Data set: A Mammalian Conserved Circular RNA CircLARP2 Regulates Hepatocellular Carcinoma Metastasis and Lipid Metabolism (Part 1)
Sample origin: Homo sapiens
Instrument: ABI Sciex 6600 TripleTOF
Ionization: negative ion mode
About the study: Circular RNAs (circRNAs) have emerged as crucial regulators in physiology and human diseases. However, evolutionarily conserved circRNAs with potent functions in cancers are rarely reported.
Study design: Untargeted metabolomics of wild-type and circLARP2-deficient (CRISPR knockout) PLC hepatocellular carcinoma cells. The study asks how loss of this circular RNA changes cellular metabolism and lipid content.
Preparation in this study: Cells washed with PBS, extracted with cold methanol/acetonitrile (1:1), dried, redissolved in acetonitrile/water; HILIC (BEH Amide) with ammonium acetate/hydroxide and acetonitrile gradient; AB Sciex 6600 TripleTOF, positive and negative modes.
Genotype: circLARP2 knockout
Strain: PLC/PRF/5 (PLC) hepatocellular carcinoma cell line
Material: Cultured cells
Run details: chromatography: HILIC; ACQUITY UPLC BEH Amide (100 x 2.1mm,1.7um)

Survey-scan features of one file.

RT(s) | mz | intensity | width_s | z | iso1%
365 | 121.030 | 1.8e3 | 8 | - | -
365 | 332.089 | 1.7e3 | 12 | - | -
366 | 615.315 | 1.5e3 | 5 | - | -
366 | 362.100 | 1.1e3 | 5 | - | -
367 | 418.182 | 6.2e3 | 5 | 1 | 23
367 | 175.072 | 4.7e3 | 7 | - | -
367 | 983.513 | 1.8e3 | 5 | 1 | 64
367 | 138.019 | 1.3e3 | 60 | - | -
368 | 460.166 | 2.5e3 | 7 | - | -
368 | 203.103 | 1.8e3 | 8 | - | -
368 | 189.011 | 1.7e3 | 5 | - | -
368 | 343.123 | 1.3e3 | 9 | - | -
368 | 379.085 | 1.1e3 | 6 | - | -
369 | 446.150 | 5.1e3 | 5 | - | -
369 | 333.058 | 3.4e3 | 7 | 1 | 14
369 | 377.085 | 2.4e3 | 5 | - | -
369 | 228.063 | 2.2e3 | 5 | - | -
369 | 726.376 | 1.7e3 | 4 | - | -
369 | 420.109 | 1.3e3 | 5 | - | -
369 | 341.105 | 1.2e3 | 6 | - | -
369 | 526.770 | 1.1e3 | 5 | - | -
370 | 487.177 | 5.4e3 | 5 | 1 | 22
370 | 479.115 | 4.1e3 | 2 | 1 | 22
370 | 548.182 | 4.1e3 | 5 | 1 | 29
370 | 443.141 | 3.3e3 | 4 | - | -
370 | 299.069 | 3.2e3 | 5 | - | -
370 | 333.061 | 3.1e3 | 8 | 1 | 15
370 | 377.129 | 3.1e3 | 4 | - | -
370 | 562.197 | 2.4e3 | 5 | 1 | 25
370 | 608.185 | 1.9e3 | 3 | - | -
370 | 547.181 | 1.7e3 | 13 | - | -
370 | 116.071 | 1.1e3 | 8 | - | -
370 | 404.168 | 2.3e3 | 4 | - | -
370 | 267.071 | 1.2e3 | 12 | - | -
370 | 283.140 | 1.2e3 | 14 | - | -
370 | 514.190 | 1.2e3 | 3 | - | -
370 | 506.689 | 1.2e3 | 4 | - | -
370 | 255.109 | 1.0e3 | 8 | - | -
371 | 269.087 | 1.4e3 | 7 | - | -
371 | 248.971 | 1.2e3 | 13 | - | -
372 | 305.077 | 4.6e3 | 6 | - | -
372 | 201.087 | 2.8e3 | 4 | - | -
373 | 272.086 | 8.0e3 | 6 | 1 | 11
373 | 291.063 | 6.6e3 | 8 | - | -
373 | 339.085 | 6.2e3 | 4 | - | -
373 | 421.140 | 4.3e3 | 6 | - | -
373 | 286.105 | 1.5e3 | 6 | - | -
373 | 257.042 | 1.4e3 | 6 | - | -
373 | 253.007 | 1.2e3 | 8 | - | -
373 | 386.243 | 1.2e3 | 7 | - | -
373 | 410.097 | 9.2e3 | 7 | 1 | 18
373 | 388.149 | 7.9e3 | 6 | 1 | 18
373 | 131.046 | 7.8e3 | 9 | 1 | 6
373 | 442.123 | 5.1e3 | 4 | - | -
373 | 318.093 | 4.9e3 | 6 | - | -
373 | 499.182 | 4.7e3 | 4 | 1 | 26
373 | 226.047 | 4.3e3 | 6 | - | -
373 | 331.125 | 4.1e3 | 5 | 1 | 15
373 | 398.118 | 3.7e3 | 6 | - | -
373 | 185.021 | 3.6e3 | 3 | - | -
373 | 450.090 | 3.0e3 | 5 | 1 | 23
373 | 168.042 | 2.9e3 | 6 | - | -
373 | 526.123 | 2.7e3 | 6 | - | -
373 | 319.089 | 2.6e3 | 7 | - | -
373 | 707.198 | 2.6e3 | 5 | 1 | 20
373 | 454.125 | 2.5e3 | 4 | - | -
373 | 369.104 | 2.5e3 | 3 | - | -
373 | 241.328 | 1.8e3 | 3 | - | -
373 | 330.097 | 1.7e3 | 5 | - | -
373 | 379.016 | 1.6e3 | 4 | - | -
373 | 336.094 | 1.6e3 | 9 | - | -
373 | 405.164 | 1.5e3 | 5 | - | -
373 | 444.212 | 1.4e3 | 5 | - | -
373 | 402.163 | 1.4e3 | 4 | - | -
373 | 275.082 | 1.3e3 | 3 | - | -
373 | 595.204 | 1.1e3 | 3 | - | -
373 | 105.018 | 1.1e3 | 7 | - | -
373 | 513.201 | 1.1e3 | 6 | - | -
373 | 770.302 | 1.1e3 | 4 | - | -
373 | 113.033 | 1.0e3 | 6 | - | -
374 | 101.024 | 8.5e3 | 6 | - | -
374 | 145.013 | 6.1e3 | 6 | - | -
374 | 573.223 | 5.1e3 | 5 | 1 | 28
374 | 504.138 | 3.8e3 | 4 | 1 | 20
374 | 830.323 | 3.7e3 | 3 | 1 | 27
374 | 187.108 | 3.7e3 | 6 | - | -
374 | 314.130 | 2.8e3 | 6 | - | -
374 | 62.964 | 2.4e3 | 5 | - | -
374 | 572.134 | 2.3e3 | 4 | - | -
374 | 365.003 | 1.3e3 | 6 | - | -
374 | 329.145 | 1.2e3 | 8 | - | -
374 | 112.040 | 1.1e3 | 8 | - | -
374 | 528.123 | 1.1e3 | 3 | - | -
375 | 99.045 | 8.7e3 | 4 | - | -
375 | 313.149 | 2.0e3 | 5 | - | -
375 | 285.081 | 1.8e3 | 4 | - | -
375 | 341.141 | 1.4e3 | 3 | - | -
375 | 430.232 | 1.1e3 | 6 | - | -
376 | 289.104 | 7.9e3 | 6 | - | -
376 | 384.190 | 3.4e3 | 5 | 1 | 30
376 | 566.295 | 2.0e3 | 6 | - | -
376 | 396.112 | 1.3e3 | 6 | - | -
376 | 248.968 | 1.0e3 | 6 | - | -
377 | 460.162 | 1.1e3 | 5 | - | -
377 | 171.140 | 1.1e3 | 5 | - | -
377 | 169.061 | 7.8e3 | 9 | - | -
377 | 139.050 | 3.7e3 | 11 | - | -
377 | 203.049 | 2.3e3 | 8 | - | -
377 | 355.197 | 2.1e3 | 6 | - | -
377 | 229.027 | 2.1e3 | 8 | - | -
377 | 125.072 | 1.9e3 | 9 | - | -
377 | 249.035 | 1.6e3 | 8 | - | -
377 | 311.088 | 1.5e3 | 7 | - | -
377 | 607.291 | 1.3e3 | 12 | - | -
377 | 399.196 | 1.1e3 | 5 | - | -
378 | 213.050 | 5.3e3 | 10 | - | -
378 | 408.131 | 4.7e3 | 4 | - | -
378 | 715.351 | 2.1e3 | 6 | 1 | 34
378 | 373.186 | 1.7e3 | 6 | - | -
378 | 157.060 | 1.3e3 | 11 | - | -
378 | 473.165 | 1.0e3 | 8 | - | -
379 | 277.079 | 1.8e3 | 6 | - | -
379 | 630.131 | 1.6e3 | 5 | - | -
379 | 517.138 | 1.3e3 | 5 | - | -
379 | 349.093 | 1.2e3 | 6 | - | -
380 | 165.040 | 8.7e3 | 40 | - | -
380 | 506.134 | 5.9e3 | 3 | - | -
380 | 151.051 | 3.5e3 | 11 | - | -
380 | 481.117 | 3.2e3 | 4 | - | -
380 | 548.183 | 2.9e3 | 3 | - | -
380 | 248.040 | 2.7e3 | 8 | - | -
380 | 170.047 | 1.9e3 | 7 | - | -
380 | 575.200 | 1.9e3 | 4 | 1 | 29
380 | 197.052 | 1.3e3 | 6 | - | -
380 | 291.094 | 1.3e3 | 6 | - | -
380 | 255.108 | 1.2e3 | 7 | - | -
380 | 507.230 | 1.1e3 | 3 | - | -
380 | 515.261 | 1.0e3 | 5 | - | -
380 | 220.081 | 1.0e3 | 10 | - | -
380 | 479.116 | 7.7e3 | 5 | - | -
380 | 598.211 | 4.5e3 | 5 | 1 | 37
380 | 369.177 | 3.8e3 | 5 | 1 | 32
380 | 531.291 | 2.8e3 | 5 | - | -
380 | 148.061 | 2.8e3 | 5 | - | -
380 | 157.122 | 2.4e3 | 13 | - | -
380 | 618.239 | 2.2e3 | 3 | - | -
380 | 516.203 | 1.9e3 | 4 | - | -
380 | 194.050 | 1.9e3 | 5 | - | -
380 | 379.084 | 1.6e3 | 6 | - | -
380 | 444.143 | 1.5e3 | 4 | - | -
380 | 303.132 | 1.2e3 | 5 | - | -
380 | 345.114 | 1.1e3 | 6 | - | -
380 | 72.993 | 1.1e3 | 5 | - | -
381 | 87.008 | 7.9e3 | 7 | - | -
381 | 159.029 | 6.5e3 | 6 | - | -
381 | 217.030 | 6.4e3 | 5 | - | -
381 | 310.109 | 4.8e3 | 5 | - | -
381 | 418.181 | 4.8e3 | 8 | 1 | 24
381 | 276.137 | 3.6e3 | 3 | - | -
381 | 756.296 | 3.6e3 | 5 | - | -
381 | 331.043 | 3.5e3 | 9 | - | -
381 | 611.131 | 2.9e3 | 4 | - | -
381 | 348.139 | 2.8e3 | 5 | - | -
381 | 130.049 | 2.5e3 | 3 | - | -
381 | 281.087 | 2.5e3 | 15 | - | -
381 | 129.017 | 2.4e3 | 5 | - | -
381 | 113.023 | 2.3e3 | 5 | - | -
381 | 202.080 | 1.8e3 | 3 | - | -
381 | 145.098 | 1.7e3 | 5 | - | -
381 | 228.096 | 1.6e3 | 7 | - | -
381 | 211.000 | 1.5e3 | 7 | - | -
381 | 524.140 | 1.4e3 | 4 | - | -
381 | 345.215 | 1.4e3 | 7 | - | -
381 | 192.033 | 1.3e3 | 4 | - | -
381 | 221.067 | 1.3e3 | 6 | - | -
381 | 221.013 | 1.0e3 | 5 | - | -
382 | 125.023 | 8.3e3 | 5 | - | -
382 | 137.035 | 7.2e3 | 5 | - | -
382 | 128.034 | 7.2e3 | 8 | - | -
382 | 374.081 | 6.2e3 | 4 | - | -
382 | 178.502 | 4.8e3 | 5 | - | -
382 | 377.086 | 4.7e3 | 6 | - | -
382 | 344.097 | 3.0e3 | 4 | - | -
382 | 267.096 | 3.0e3 | 4 | 1 | 31
382 | 305.096 | 2.3e3 | 3 | - | -
382 | 280.100 | 2.1e3 | 8 | - | -
382 | 160.061 | 2.0e3 | 5 | - | -
382 | 807.419 | 1.8e3 | 3 | - | -
382 | 332.094 | 1.7e3 | 7 | - | -
382 | 85.029 | 1.7e3 | 4 | - | -
382 | 147.030 | 1.7e3 | 4 | - | -
382 | 404.110 | 1.4e3 | 5 | - | -
382 | 282.065 | 1.4e3 | 3 | - | -
382 | 325.146 | 1.3e3 | 3 | - | -
382 | 381.103 | 1.2e3 | 6 | - | -
382 | 160.548 | 1.2e3 | 3 | - | -
382 | 200.033 | 1.0e3 | 6 | - | -
382 | 93.045 | 5.3e3 | 5 | - | -
382 | 496.181 | 4.4e3 | 5 | - | -
382 | 136.052 | 3.5e3 | 6 | - | -
382 | 110.072 | 3.4e3 | 4 | - | -
382 | 213.056 | 2.1e3 | 5 | - | -
382 | 269.087 | 2.1e3 | 4 | - | -
382 | 315.162 | 2.1e3 | 3 | - | -
382 | 197.055 | 1.6e3 | 7 | - | -
382 | 444.253 | 1.5e3 | 5 | - | -
382 | 153.584 | 1.3e3 | 5 | - | -
382 | 405.103 | 1.1e3 | 7 | - | -
383 | 217.003 | 3.5e3 | 74 | - | -
383 | 71.014 | 2.2e3 | 4 | - | -
383 | 407.066 | 2.1e3 | 4 | - | -
383 | 604.151 | 2.0e3 | 3 | - | -
383 | 115.003 | 1.8e3 | 4 | - | -
383 | 267.072 | 1.5e3 | 3 | - | -
383 | 356.175 | 1.2e3 | 5 | - | -
383 | 386.235 | 1.1e3 | 4 | - | -
384 | 484.147 | 6.6e3 | 3 | - | -
384 | 432.088 | 2.3e3 | 7 | - | -
384 | 62.965 | 2.3e3 | 6 | - | -
384 | 214.762 | 2.2e3 | 2 | - | -
384 | 311.034 | 1.9e3 | 7 | - | -
384 | 419.058 | 1.5e3 | 4 | - | -
384 | 171.137 | 1.2e3 | 5 | - | -
384 | 382.099 | 1.1e3 | 9 | - | -
384 | 263.071 | 1.5e3 | 5 | - | -
384 | 484.074 | 1.4e3 | 4 | - | -
384 | 305.066 | 1.2e3 | 9 | - | -
384 | 402.083 | 1.1e3 | 5 | - | -
385 | 296.049 | 4.9e3 | 5 | - | -
385 | 213.384 | 4.6e3 | 6 | - | -
385 | 429.103 | 3.8e3 | 4 | - | -
385 | 352.066 | 1.5e3 | 6 | - | -
385 | 905.158 | 1.1e3 | 3 | - | -
386 | 1162.203 | 8.9e3 | 4 | 1 | 30
386 | 588.112 | 5.0e3 | 3 | - | -
386 | 941.143 | 4.9e3 | 4 | - | -
386 | 473.270 | 4.4e3 | 5 | - | -
386 | 903.166 | 3.9e3 | 4 | - | -
386 | 593.268 | 2.7e3 | 8 | 1 | 30
386 | 825.491 | 2.2e3 | 7 | 1 | 74
386 | 259.094 | 2.0e3 | 6 | - | -
386 | 943.135 | 1.5e3 | 3 | - | -
386 | 295.094 | 2.5e3 | 5 | - | -
386 | 200.056 | 2.2e3 | 3 | - | -
386 | 250.143 | 1.4e3 | 5 | - | -
386 | 293.076 | 1.3e3 | 5 | - | -
386 | 418.179 | 1.2e3 | 5 | - | -
386 | 116.926 | 1.2e3 | 3 | - | -
387 | 225.016 | 1.6e3 | 4 | - | -
387 | 121.028 | 1.6e3 | 8 | - | -
387 | 390.043 | 1.1e3 | 4 | - | -
387 | 645.199 | 2.3e3 | 6 | 1 | 29
387 | 354.058 | 1.9e3 | 5 | - | -
387 | 437.077 | 1.3e3 | 5 | - | -
388 | 338.046 | 5.6e3 | 5 | 1 | 14
388 | 99.008 | 4.8e3 | 5 | - | -
389 | 666.091 | 1.8e3 | 6 | - | -
389 | 139.001 | 1.1e3 | 3 | - | -
389 | 309.107 | 1.1e3 | 7 | - | -
390 | 204.050 | 1.5e3 | 4 | - | -
390 | 565.084 | 1.3e3 | 3 | - | -
390 | 519.228 | 1.0e3 | 9 | - | -
390 | 656.052 | 8.7e3 | 4 | - | -
390 | 316.533 | 5.4e3 | 5 | - | -
390 | 522.041 | 4.5e3 | 4 | - | -
390 | 328.044 | 3.0e3 | 4 | - | -
390 | 404.104 | 2.4e3 | 10 | - | -
390 | 180.066 | 1.6e3 | 7 | - | -
390 | 341.106 | 1.3e3 | 8 | - | -
390 | 379.084 | 1.3e3 | 6 | - | -
390 | 134.047 | 1.3e3 | 4 | - | -
390 | 672.022 | 1.3e3 | 4 | - | -
391 | 202.072 | 3.6e3 | 4 | - | -
391 | 372.100 | 1.4e3 | 8 | - | -
392 | 193.035 | 6.4e3 | 6 | 1 | 10
392 | 359.167 | 5.8e3 | 5 | - | -
392 | 370.084 | 4.5e3 | 5 | 1 | 17
392 | 520.227 | 2.6e3 | 4 | 1 | 25
392 | 87.044 | 2.2e3 | 4 | - | -
392 | 239.039 | 6.9e3 | 10 | - | -
392 | 295.101 | 2.3e3 | 5 | - | -
392 | 498.188 | 2.2e3 | 6 | - | -
392 | 157.124 | 1.9e3 | 8 | - | -
393 | 343.124 | 4.4e3 | 6 | 1 | 15
393 | 379.096 | 2.7e3 | 3 | 1 | 14
393 | 110.073 | 2.2e3 | 11 | - | -
393 | 399.200 | 1.2e3 | 8 | - | -
393 | 236.064 | 1.1e3 | 6 | - | -
394 | 449.188 | 3.2e3 | 3 | 1 | 29
394 | 499.215 | 1.6e3 | 8 | - | -
394 | 171.140 | 1.3e3 | 22 | - | -
394 | 245.113 | 4.5e3 | 6 | - | -
394 | 129.038 | 2.0e3 | 4 | - | -
395 | 365.108 | 3.0e3 | 3 | 1 | 28
395 | 505.216 | 2.0e3 | 4 | - | -
395 | 573.305 | 1.8e3 | 8 | - | -
395 | 256.104 | 1.3e3 | 4 | - | -
395 | 187.473 | 1.2e3 | 4 | - | -
395 | 399.103 | 1.2e3 | 5 | - | -
396 | 611.044 | 2.0e3 | 4 | - | -
396 | 624.350 | 1.2e3 | 4 | - | -
397 | 267.071 | 5.8e3 | 8 | 1 | 10
397 | 76.970 | 3.4e3 | 14 | - | -
397 | 418.181 | 7.3e3 | 5 | 1 | 19
397 | 321.129 | 2.2e3 | 8 | 1 | 14
397 | 710.346 | 1.6e3 | 6 | - | -
398 | 263.070 | 4.7e3 | 8 | - | -
398 | 211.084 | 3.1e3 | 6 | - | -
398 | 323.093 | 2.9e3 | 13 | - | -
398 | 353.033 | 1.9e3 | 9 | - | -
398 | 299.097 | 1.0e3 | 5 | - | -
399 | 359.044 | 6.2e3 | 4 | 1 | 13
399 | 261.072 | 2.5e3 | 2 | - | -
399 | 245.080 | 2.3e3 | 3 | - | -
399 | 709.401 | 2.2e3 | 9 | 1 | 41
399 | 191.016 | 1.3e3 | 5 | - | -
399 | 169.062 | 1.3e3 | 6 | - | -
399 | 394.146 | 6.1e3 | 5 | 1 | 17
399 | 375.190 | 3.2e3 | 4 | - | -
399 | 324.091 | 2.6e3 | 4 | - | -
399 | 404.166 | 2.5e3 | 4 | - | -
399 | 581.329 | 1.4e3 | 6 | 1 | 34
399 | 332.110 | 1.2e3 | 3 | - | -
399 | 183.970 | 1.0e3 | 4 | - | -
400 | 71.014 | 3.6e3 | 4 | - | -
400 | 393.046 | 2.9e3 | 3 | - | -
400 | 145.593 | 2.5e3 | 5 | - | -
400 | 351.087 | 1.4e3 | 5 | - | -
400 | 96.992 | 1.3e3 | 3 | - | -
400 | 373.076 | 1.2e3 | 3 | - | -
401 | 112.040 | 6.9e3 | 5 | - | -
401 | 387.038 | 4.3e3 | 4 | - | -
401 | 365.062 | 3.8e3 | 4 | - | -
401 | 316.087 | 3.2e3 | 7 | - | -
401 | 70.030 | 2.6e3 | 3 | - | -
401 | 378.151 | 2.4e3 | 3 | 1 | 18
401 | 436.173 | 1.5e3 | 3 | - | -
401 | 578.062 | 1.3e3 | 5 | - | -
401 | 278.019 | 1.3e3 | 5 | - | -
401 | 408.164 | 1.2e3 | 7 | - | -
401 | 173.501 | 7.7e3 | 3 | - | -
401 | 187.073 | 5.6e3 | 5 | - | -
401 | 435.175 | 5.4e3 | 5 | - | -
401 | 415.034 | 3.4e3 | 3 | - | -
401 | 584.069 | 1.9e3 | 4 | - | -
401 | 385.027 | 1.8e3 | 3 | - | -
401 | 428.091 | 1.6e3 | 3 | - | -
402 | 275.087 | 8.8e3 | 6 | 1 | 13
402 | 243.024 | 2.7e3 | 5 | - | -
402 | 400.098 | 1.9e3 | 5 | - | -
403 | 116.034 | 3.1e3 | 5 | - | -
403 | 579.255 | 1.7e3 | 4 | - | -
403 | 188.980 | 1.1e3 | 4 | - | -
403 | 550.065 | 1.1e3 | 7 | - | -
403 | 259.001 | 1.0e3 | 7 | - | -
403 | 213.051 | 3.7e3 | 5 | - | -
403 | 456.220 | 3.4e3 | 5 | - | -
403 | 303.056 | 1.3e3 | 4 | - | -
403 | 509.208 | 1.1e3 | 7 | - | -
403 | 846.438 | 1.1e3 | 5 | 1 | 50
403 | 698.141 | 1.1e3 | 4 | - | -
404 | 257.078 | 6.3e3 | 5 | - | -
404 | 806.133 | 2.1e3 | 5 | - | -
404 | 925.451 | 1.7e3 | 6 | - | -
404 | 510.123 | 1.7e3 | 4 | - | -
404 | 719.117 | 1.2e3 | 7 | - | -
404 | 476.249 | 1.2e3 | 6 | - | -
405 | 784.152 | 7.2e3 | 5 | 1 | 43
405 | 251.002 | 6.9e3 | 6 | - | -
405 | 331.159 | 6.1e3 | 5 | - | -
405 | 311.100 | 2.7e3 | 5 | - | -
405 | 288.119 | 2.1e3 | 9 | - | -
405 | 103.040 | 1.7e3 | 6 | - | -
405 | 85.029 | 1.7e3 | 10 | - | -
405 | 145.062 | 1.5e3 | 6 | - | -
405 | 925.438 | 1.5e3 | 5 | - | -
405 | 250.006 | 1.4e3 | 10 | - | -
405 | 381.053 | 1.3e3 | 5 | - | -
405 | 101.024 | 1.1e3 | 12 | - | -
405 | 196.053 | 1.1e3 | 26 | - | -
405 | 331.042 | 4.2e3 | 8 | - | -
405 | 301.063 | 3.2e3 | 5 | - | -
405 | 306.078 | 1.2e3 | 11 | - | -
406 | 444.174 | 1.2e3 | 5 | - | -
407 | 472.239 | 7.9e3 | 5 | 1 | 22
407 | 767.367 | 5.2e3 | 7 | 1 | 40
407 | 287.049 | 1.3e3 | 3 | - | -
407 | 161.044 | 1.1e3 | 22 | - | -
407 | 432.206 | 1.1e3 | 7 | - | -
408 | 364.119 | 1.9e3 | 5 | - | -
408 | 680.300 | 1.8e3 | 3 | 1 | 36
408 | 673.232 | 1.6e3 | 4 | - | -
408 | 248.972 | 1.3e3 | 6 | - | -
408 | 512.160 | 1.2e3 | 3 | - | -
408 | 633.084 | 6.8e3 | 5 | 1 | 25
408 | 686.103 | 5.9e3 | 4 | 1 | 24
408 | 345.141 | 2.3e3 | 5 | - | -
408 | 655.069 | 2.2e3 | 5 | 1 | 32
408 | 316.041 | 2.0e3 | 4 | - | -
409 | 421.157 | 3.2e3 | 5 | - | -
